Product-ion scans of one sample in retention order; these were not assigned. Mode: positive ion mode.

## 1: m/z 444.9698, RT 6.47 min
110.0713/1.00
111.0741/0.05
237.9620/0.07
239.9601/0.06
442.9705/0.13
444.9685/0.30

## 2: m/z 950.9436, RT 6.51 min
110.0714/0.42
473.8733/0.05
473.9765/0.47
474.9799/0.08
475.8707/0.07
475.9746/1.00
476.9775/0.17
477.9728/0.41
478.9763/0.05

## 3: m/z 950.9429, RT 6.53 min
110.0715/0.44
473.9770/0.47
474.9795/0.08
475.9751/1.00
476.9775/0.17
477.9728/0.42
478.9765/0.06

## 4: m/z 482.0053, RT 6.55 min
110.0715/0.86
111.0743/0.44
478.9758/1.00
479.9796/0.19
480.0032/0.17
482.0043/0.09

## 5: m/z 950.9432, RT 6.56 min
110.0715/0.43
473.9771/0.48
474.9804/0.09
475.9751/1.00
476.9781/0.17
477.9731/0.40
478.9760/0.06

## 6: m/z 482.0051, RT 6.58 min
110.0716/0.88
111.0744/0.43
478.9760/1.00
479.9827/0.17
480.0056/0.26
482.0049/0.13

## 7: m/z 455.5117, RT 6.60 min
95.0614/0.05
100.0759/0.20
110.0717/0.04
122.0718/0.06
124.0506/0.14
124.0872/0.43
128.0946/0.08
141.1142/0.15
157.1084/0.07
167.0927/1.00
168.0956/0.08
276.8858/0.05
278.8839/0.07
294.8802/0.04
337.9577/0.07
455.5098/0.11

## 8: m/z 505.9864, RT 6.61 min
96.0564/0.35
97.0636/0.06
108.0563/0.08
110.0719/0.07
122.0715/0.13
123.0673/0.11
124.0511/0.09
124.0749/0.11
125.0827/0.38
138.0669/0.09
151.0619/0.71
152.0645/0.05
276.8863/0.06
278.8842/0.14
471.9623/0.47
472.9665/0.09
473.9601/1.00
474.9636/0.16
475.9585/0.43
476.9620/0.07
503.9869/0.13
505.9865/0.30

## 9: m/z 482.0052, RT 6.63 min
98.0612/0.05
110.0717/0.92
111.0744/0.45
278.8845/0.04
478.9764/1.00
480.0064/0.37
482.0052/0.20

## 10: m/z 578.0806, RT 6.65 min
113.0713/0.46
155.1180/1.00
156.1216/0.09
406.9428/0.08
408.9407/0.04
576.0819/0.28
578.0797/0.57

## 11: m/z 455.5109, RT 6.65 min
96.0561/0.07
100.0760/0.10
124.0511/0.06
124.0871/1.00
125.0902/0.06
141.1137/0.31
167.0929/0.49
168.0960/0.05
237.9626/0.50
238.9665/0.05
239.9608/0.11
316.8811/0.47
317.8840/0.04
318.8789/0.28
455.5104/0.05

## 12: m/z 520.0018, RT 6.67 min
122.0714/1.00
123.0742/0.07
124.0507/0.15
485.9770/0.09
487.9742/0.20
489.9695/0.11
520.0010/0.05

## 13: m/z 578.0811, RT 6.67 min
113.0713/0.47
155.1178/1.00
156.1210/0.09
404.9451/0.05
406.9423/0.09
576.0810/0.30
578.0790/0.62

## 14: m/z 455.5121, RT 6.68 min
96.0563/0.08
100.0760/0.06
124.0870/1.00
125.0899/0.06
141.1136/0.29
167.0927/0.38
237.9624/0.49
238.9654/0.04
239.9603/0.12
316.8806/0.51
317.8841/0.05
318.8786/0.28
455.5093/0.05

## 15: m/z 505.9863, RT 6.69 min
96.0562/0.37
97.0635/0.06
108.0559/0.07
110.0714/0.08
122.0714/0.12
123.0668/0.11
124.0507/0.09
124.0869/0.33
125.0825/0.43
138.0664/0.09
151.0616/0.73
167.0930/0.07
276.8859/0.06
278.8838/0.13
471.9617/0.45
472.9666/0.09
473.9594/1.00
474.9637/0.17
475.9581/0.46
476.9617/0.06
503.9870/0.19
505.9857/0.39

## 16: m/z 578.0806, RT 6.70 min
113.0713/0.51
155.1179/1.00
156.1212/0.09
404.9459/0.04
406.9431/0.09
408.9408/0.04
576.0820/0.29
578.0798/0.62

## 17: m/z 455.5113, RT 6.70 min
96.0562/0.08
100.0760/0.04
124.0871/1.00
125.0902/0.06
141.1138/0.25
167.0928/0.24
237.9624/0.52
238.9658/0.05
239.9605/0.11
316.8806/0.50
317.8837/0.04
318.8788/0.28

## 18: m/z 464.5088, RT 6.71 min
84.0811/0.04
96.0558/0.08
100.0760/0.12
110.0713/0.08
124.0872/0.37
125.0898/0.12
141.1137/0.04
167.0927/1.00
168.0956/0.09
237.9627/0.16
239.9605/0.36
240.9643/0.27
278.8844/0.09
280.8822/0.05
316.8812/0.05
318.8788/0.12
320.8766/0.15
321.8801/0.14
337.9570/0.06
460.9830/0.05
461.9860/0.64
462.9878/0.11

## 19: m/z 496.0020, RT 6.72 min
96.0562/0.10
97.0624/0.05
98.0615/0.12
110.0718/0.47
111.0744/0.08
124.0512/0.09
124.0873/0.46
125.0902/0.27
127.0981/0.04
128.0823/0.09
141.1138/0.09
142.1165/0.05
157.1090/0.07
167.0932/0.07
168.0960/0.06
292.8808/0.05
294.8801/0.10
296.8773/0.05
492.9922/1.00
493.9976/0.37
496.0024/0.48

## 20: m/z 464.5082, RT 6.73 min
96.0563/0.11
100.0764/0.11
110.0718/0.08
124.0873/0.43
125.0902/0.17
141.1135/0.04
167.0931/1.00
168.0958/0.11
237.9632/0.15
239.9608/0.37
240.9644/0.29
276.8867/0.04
278.8834/0.08
280.8823/0.05
318.8793/0.11
320.8771/0.17
321.8802/0.13
337.9579/0.07
339.9562/0.04
460.9837/0.05
461.9865/0.64
462.9878/0.14

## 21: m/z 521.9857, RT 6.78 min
122.0717/0.49
123.0744/0.04
124.0509/1.00
125.0539/0.06
140.0822/0.05
487.9660/0.12
489.9566/0.25
490.9597/0.05
491.9535/0.12
505.9862/0.04

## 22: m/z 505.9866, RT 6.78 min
96.0562/0.22
97.0635/0.07
110.0717/0.13
124.0872/1.00
125.0843/0.14
136.0874/0.08
138.0665/0.15
140.0820/0.12
141.1136/0.24
151.0618/0.12
167.0930/0.31
237.9627/0.05
239.9608/0.07
292.8818/0.05
294.8793/0.10
318.8792/0.05
471.9634/0.05
472.9659/0.12
473.9615/0.11
474.9627/0.07
503.9882/0.45
505.9862/0.98

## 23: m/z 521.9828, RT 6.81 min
122.0717/0.18
124.0509/1.00
125.0538/0.06
487.9604/0.12
489.9560/0.26
490.9590/0.04
491.9538/0.12

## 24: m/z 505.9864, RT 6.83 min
96.0561/0.26
97.0636/0.07
108.0561/0.06
110.0717/0.12
124.0872/0.84
125.0834/0.18
126.0665/0.04
136.0872/0.12
140.0820/0.18
141.1137/0.22
151.0617/0.14
167.0929/0.31
194.1040/0.04
278.8843/0.05
292.8812/0.05
294.8792/0.10
296.8770/0.04
471.9629/0.05
473.9607/0.09
475.9588/0.04
503.9882/0.45
505.9863/1.00

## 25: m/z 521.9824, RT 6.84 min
122.0715/0.21
124.0507/1.00
125.0535/0.05
487.9598/0.12
489.9554/0.24
490.9583/0.04
491.9531/0.12

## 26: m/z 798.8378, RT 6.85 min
306.9949/0.14
308.9931/0.11
336.9917/0.08
352.0172/0.10
354.0154/0.08
385.9141/0.09
387.9121/0.15
389.9088/0.07
403.9066/0.13
413.9090/0.37
414.9105/0.08
415.9072/1.00
416.9079/0.15
417.9041/0.42
428.9214/0.09
430.9212/0.20
432.9309/0.16
458.9142/0.10
779.8133/0.09
781.8124/0.11
796.8385/0.55
798.8376/0.88

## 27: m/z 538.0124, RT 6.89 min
96.0560/0.12
98.0606/0.11
108.0561/0.06
112.0509/0.05
124.0508/0.06
125.0824/0.32
126.0665/0.08
136.0871/0.10
138.0665/0.13
140.0820/1.00
141.0847/0.07
151.0616/0.20
278.8841/0.07
471.9619/0.10
473.9597/0.19
475.9578/0.08
503.9867/0.46
504.9900/0.09
505.9855/0.81
506.9887/0.15
507.9841/0.38
508.9867/0.06

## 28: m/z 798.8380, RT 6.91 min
306.9959/0.16
308.9932/0.14
336.9901/0.07
352.0176/0.11
354.0150/0.11
385.9151/0.07
387.9121/0.18
403.9059/0.11
413.9092/0.36
414.9109/0.10
415.9068/1.00
416.9112/0.14
417.9044/0.44
428.9184/0.08
430.9204/0.18
432.9320/0.18
458.9139/0.12
779.8105/0.08
781.8105/0.13
783.8102/0.08
796.8374/0.51
798.8370/0.91

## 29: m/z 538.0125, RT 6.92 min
96.0561/0.12
98.0605/0.11
108.0559/0.06
112.0509/0.05
122.0716/0.08
124.0508/0.07
125.0824/0.33
126.0665/0.07
138.0663/0.08
140.0819/1.00
141.0847/0.07
151.0616/0.19
278.8839/0.06
471.9614/0.09
473.9592/0.16
475.9582/0.07
503.9864/0.41
504.9895/0.08
505.9854/0.76
506.9881/0.14
507.9838/0.35
508.9868/0.06

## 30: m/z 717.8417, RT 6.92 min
218.1046/0.03
224.9909/0.03
240.9731/0.05
242.9719/0.04
276.8861/0.12
278.8835/0.30
280.8816/0.11
292.8808/0.21
294.8785/0.46
295.8825/0.04
296.8768/0.19
352.9685/0.07
376.9494/0.17
378.9473/0.38
379.9507/0.05
380.9452/0.15
403.9612/0.04
405.9584/0.12
407.9567/0.05
699.8286/0.05
715.8417/0.62
717.8395/1.00

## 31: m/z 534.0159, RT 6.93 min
96.0560/0.08
98.0604/0.09
110.0715/0.05
122.0714/0.15
124.0505/0.05
125.0822/0.24
126.0667/0.05
136.0871/0.30
138.0664/0.13
140.0818/0.77
141.0842/0.04
151.0614/0.14
276.8862/0.08
406.9434/0.04
471.9613/0.20
473.9595/0.07
499.9930/0.05
501.9838/0.11
503.9862/1.00
504.9897/0.17
505.9851/0.34
506.9876/0.07

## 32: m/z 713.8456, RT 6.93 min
218.1051/0.07
224.9906/0.12
240.9729/0.17
267.9603/0.07
276.8860/0.64
278.8836/0.60
280.8809/0.09
292.8806/1.00
293.8841/0.09
294.8785/0.98
296.8766/0.14
350.9705/0.15
352.9677/0.14
376.9492/0.85
377.9522/0.10
378.9476/0.78
379.9495/0.08
380.9446/0.13
403.9599/0.26
405.9582/0.25
697.8316/0.11
713.8438/0.85

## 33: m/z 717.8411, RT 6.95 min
224.9906/0.04
226.9886/0.04
240.9724/0.06
242.9709/0.05
276.8853/0.13
278.8832/0.33
280.8813/0.13
292.8802/0.23
294.8782/0.53
295.8818/0.05
296.8763/0.21
352.9676/0.08
376.9490/0.16
378.9469/0.39
379.9506/0.05
380.9452/0.15
403.9595/0.05
405.9576/0.11
407.9556/0.05
699.8279/0.04
715.8405/0.60
717.8388/1.00

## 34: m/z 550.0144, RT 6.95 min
94.0655/0.14
110.0713/0.13
122.0713/0.33
124.0869/0.11
126.0663/0.04
136.0868/1.00
137.0891/0.07
138.0661/0.48
152.0821/0.05
154.0976/0.04
155.0925/0.07
294.8791/0.06
485.9765/0.06
487.9745/0.11
515.9871/0.19
517.9832/0.40
518.9874/0.07
519.9691/0.32
520.9754/0.05
548.0127/0.05
550.0141/0.10

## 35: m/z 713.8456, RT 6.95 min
224.9907/0.13
240.9731/0.18
242.9709/0.07
267.9600/0.07
276.8854/0.62
278.8834/0.61
280.8814/0.09
292.8802/1.00
293.8839/0.08
294.8782/0.99
296.8763/0.15
350.9697/0.17
352.9676/0.16
376.9489/0.82
377.9521/0.08
378.9472/0.80
379.9502/0.08
380.9450/0.11
403.9602/0.27
405.9581/0.26
697.8311/0.14
713.8435/0.94

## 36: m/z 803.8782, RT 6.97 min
102.0556/0.08
117.0780/0.08
122.0715/0.07
124.0501/0.08
278.8820/0.07
294.8788/0.06
417.9035/0.07
437.0013/0.07
439.0056/0.20
441.0030/0.11
462.9861/0.29
464.9842/0.74
465.9884/0.13
466.9826/0.28
489.9974/0.06
491.9937/0.18
493.9946/0.07
505.9903/0.07
507.9890/0.09
800.8409/0.07
801.8788/0.60
803.8766/1.00

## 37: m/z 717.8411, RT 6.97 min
224.9910/0.04
226.9891/0.04
240.9733/0.05
242.9714/0.05
276.8861/0.13
278.8839/0.33
280.8820/0.12
292.8808/0.22
294.8788/0.49
295.8825/0.04
296.8770/0.20
352.9689/0.07
376.9496/0.15
378.9478/0.37
379.9515/0.04
380.9456/0.14
403.9608/0.05
405.9585/0.11
407.9570/0.04
699.8302/0.04
715.8425/0.61
717.8405/1.00

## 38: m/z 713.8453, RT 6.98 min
224.9906/0.11
237.9987/0.07
240.9735/0.16
267.9605/0.08
276.8859/0.61
278.8839/0.60
280.8821/0.08
292.8807/1.00
293.8846/0.08
294.8787/0.93
296.8765/0.13
350.9701/0.15
352.9686/0.14
376.9496/0.83
377.9530/0.10
378.9476/0.79
379.9507/0.08
380.9455/0.11
403.9606/0.25
405.9583/0.26
697.8314/0.15
713.8439/0.97

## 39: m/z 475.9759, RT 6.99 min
110.0715/1.00
111.0744/0.06
473.9776/0.18
475.9744/0.44

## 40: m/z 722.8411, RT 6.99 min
226.9888/0.04
242.9710/0.05
278.8835/0.15
280.8817/0.21
294.8786/0.24
296.8766/0.36
354.9660/0.06
378.9474/0.22
379.9506/0.05
380.9451/0.32
381.9486/0.06
405.9587/0.06
407.9568/0.10
701.8282/0.04
719.8380/1.00
720.8409/0.33
722.8394/0.09

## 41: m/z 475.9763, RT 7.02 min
98.0717/0.05
110.0717/1.00
111.0560/0.09
111.0742/0.05
473.9777/0.20
475.9761/0.44

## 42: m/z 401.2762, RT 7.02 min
69.0349/0.04
83.0861/0.04
158.0815/0.04
167.1433/0.12
198.9756/0.05
200.9733/0.04
221.2146/0.05
222.2216/0.07
401.2765/1.00

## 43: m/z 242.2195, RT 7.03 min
81.0704/0.05
212.1909/0.04
226.1802/0.09
233.2138/1.00
234.2210/0.15
242.2193/0.73

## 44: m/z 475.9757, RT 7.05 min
98.0717/0.05
110.0716/1.00
111.0560/0.06
111.0744/0.06
473.9774/0.17
475.9757/0.42

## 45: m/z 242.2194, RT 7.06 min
81.0705/0.06
96.0815/0.04
212.1903/0.06
226.1810/0.05
233.2139/1.00
234.2200/0.16
242.2191/0.71

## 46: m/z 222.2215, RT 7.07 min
81.0703/0.03
222.2212/1.00

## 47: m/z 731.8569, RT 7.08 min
72.0815/0.27
240.9725/0.03
242.9710/0.03
276.8856/0.06
278.8842/0.14
280.8823/0.05
292.8813/0.10
294.8789/0.25
296.8767/0.10
336.9505/0.02
364.9853/0.07
366.9837/0.19
368.9828/0.07
390.9653/0.10
392.9633/0.22
393.9660/0.03
394.9614/0.07
419.9745/0.03
435.9683/0.03
728.8623/0.03
729.8576/0.61
731.8563/1.00

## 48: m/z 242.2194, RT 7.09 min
81.0703/0.05
95.0859/0.05
181.1230/0.04
212.1905/0.04
233.2141/1.00
234.2202/0.15
242.2194/0.67

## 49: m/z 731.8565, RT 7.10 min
72.0814/0.26
276.8858/0.06
278.8846/0.13
280.8821/0.06
292.8813/0.11
294.8793/0.26
296.8770/0.09
364.9855/0.08
366.9838/0.18
368.9828/0.08
390.9650/0.09
392.9639/0.24
393.9671/0.03
394.9618/0.09
419.9739/0.03
435.9698/0.03
728.8644/0.03
729.8580/0.62
731.8560/1.00

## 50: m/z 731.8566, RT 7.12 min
72.0816/0.33
240.9743/0.03
242.9728/0.03
276.8864/0.08
278.8847/0.18
280.8820/0.06
292.8813/0.15
294.8794/0.32
295.8833/0.03
296.8775/0.13
364.9857/0.08
366.9846/0.23
368.9836/0.08
390.9662/0.11
392.9641/0.29
393.9674/0.04
394.9630/0.10
419.9759/0.04
435.9701/0.03
728.8644/0.03
729.8591/0.64
731.8571/1.00

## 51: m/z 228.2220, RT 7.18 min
207.1993/0.04
228.2225/1.00

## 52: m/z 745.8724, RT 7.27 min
84.0455/0.06
276.8876/0.26
278.8855/0.52
280.8837/0.23
292.8829/0.08
294.8815/0.23
296.8786/0.12
319.8768/0.07
321.9454/0.28
323.9443/0.65
325.9424/0.27
381.0024/0.12
383.0008/0.06
389.9193/0.08
404.9839/0.06
406.9820/0.20
408.9804/0.07
420.9424/0.08
422.9414/0.21
424.9372/0.08
743.8796/0.67
745.8771/1.00

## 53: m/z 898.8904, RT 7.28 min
95.0614/0.16
112.0881/0.18
138.0674/0.33
178.0987/0.41
195.1255/0.38
221.1049/0.59
238.1326/0.08
248.1159/0.17
264.1113/0.14
278.8855/0.15
292.8832/0.20
294.8806/0.44
296.8790/0.17
389.9193/0.16
420.9423/0.26
422.9402/0.57
423.9439/0.08
424.9379/0.26
559.9988/0.11
894.8990/0.08
896.8964/0.69
898.8945/1.00

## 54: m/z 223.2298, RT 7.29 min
221.2143/0.35
223.2301/1.00

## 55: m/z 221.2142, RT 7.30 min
200.1920/0.06
221.2145/1.00

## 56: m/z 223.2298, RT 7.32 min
93.0709/0.03
169.1707/0.03
200.1914/0.05
221.2147/0.38
223.2296/1.00

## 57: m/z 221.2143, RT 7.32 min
200.1915/0.08
221.2144/1.00

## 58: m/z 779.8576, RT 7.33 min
93.0579/0.15
120.0812/1.00
121.0870/0.16
384.9508/0.08
414.9856/0.09
438.9647/0.05
440.9643/0.11
442.9627/0.06
467.9757/0.06
483.9697/0.11
777.8588/0.31
779.8571/0.50

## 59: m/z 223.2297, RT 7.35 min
84.0817/0.03
95.0862/0.02
200.1901/0.03
221.2141/0.32
223.2296/1.00

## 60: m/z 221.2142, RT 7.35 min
84.0812/0.06
95.0865/0.07
169.1701/0.09
200.1906/0.09
221.2141/1.00

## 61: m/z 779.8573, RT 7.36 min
93.0581/0.15
120.0811/1.00
121.0871/0.16
384.9515/0.07
402.0454/0.04
404.0422/0.04
412.9755/0.05
414.9824/0.09
438.9661/0.06
440.9627/0.13
442.9633/0.06
467.9750/0.07
481.9706/0.04
483.9695/0.11
777.8592/0.29
779.8563/0.47

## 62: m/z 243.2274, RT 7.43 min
81.0710/0.05
96.0820/0.05
233.2140/0.35
234.2221/1.00
235.2252/0.09
243.2273/0.76

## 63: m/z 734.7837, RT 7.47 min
251.9652/0.13
253.9633/0.12
268.9681/0.36
270.9660/0.36
276.8856/0.41
277.8892/0.04
278.8836/1.00
279.8871/0.08
280.8815/0.38
291.8792/0.08
321.8896/0.04
347.8864/0.15
349.8845/0.36
351.8827/0.13
365.8969/0.33
366.9001/0.04
367.8949/0.83
368.8980/0.09
369.8929/0.31

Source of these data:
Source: Pseudoceratina (sponge)
Study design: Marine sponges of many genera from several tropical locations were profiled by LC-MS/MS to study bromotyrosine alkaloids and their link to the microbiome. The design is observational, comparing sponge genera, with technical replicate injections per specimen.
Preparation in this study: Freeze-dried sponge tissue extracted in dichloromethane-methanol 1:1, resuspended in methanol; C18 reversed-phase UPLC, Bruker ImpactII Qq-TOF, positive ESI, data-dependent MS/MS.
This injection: material: frozen sponge tissue; method: C18 reversed phase, positive ESI, Bruker ImpactII Qq-TOF; extract: dichloromethane-methanol (1:1)
Title: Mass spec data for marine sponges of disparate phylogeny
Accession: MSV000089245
